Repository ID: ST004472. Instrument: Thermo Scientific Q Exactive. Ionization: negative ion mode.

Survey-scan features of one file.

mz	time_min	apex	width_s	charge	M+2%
103.015	1.07	4.6e5	4	-	-
183.037	1.07	4.5e5	4	-	-
304.086	1.07	2.8e5	4	-	-
239.060	1.11	3.0e5	13	-	-
115.076	1.11	4.5e5	14	-	-
185.154	1.11	1.1e5	15	-	-
101.061	1.12	3.8e5	15	1	-
157.123	1.13	7.6e5	15	-	-
143.107	1.13	6.3e5	14	1	-
86.025	1.13	1.5e5	16	-	-
72.009	1.13	1.1e5	14	-	-
171.139	1.13	4.0e5	15	1	-
129.092	1.13	2.8e5	15	-	-
118.918	1.25	1.2e5	44	-	-
329.152	1.25	1.1e5	46	-	-
300.968	1.41	1.3e5	50	-	-
208.934	1.47	3.5e5	46	-	-
95.952	1.62	3.8e5	53	-	-
235.953	1.62	2.8e5	42	-	-
112.955	1.62	2.0e5	52	-	-
210.931	1.62	1.5e5	45	-	-
194.906	1.62	1.3e5	50	-	-
250.981	1.62	1.2e5	45	-	-
172.958	1.77	1.8e5	49	-	-
122.976	1.80	1.1e5	55	-	-
196.994	1.84	1.5e5	39	-	-
273.127	1.95	4.8e5	7	2	-
98.949	1.95	2.0e5	9	-	-
259.111	1.95	2.7e5	6	2	-
500.102	1.96	1.3e5	11	1	-
498.930	1.96	1.2e5	11	-	-
321.044	1.97	2.1e5	13	-	-
295.130	1.98	2.4e5	7	-	-
307.111	1.98	1.1e5	13	-	-
300.939	1.98	1.1e5	12	-	-
305.049	1.98	4.4e5	12	1	5
308.137	1.98	3.2e5	7	2	-
299.947	1.98	1.0e5	12	-	-
217.976	1.99	3.9e5	14	1	-
288.122	1.99	3.0e5	7	2	-
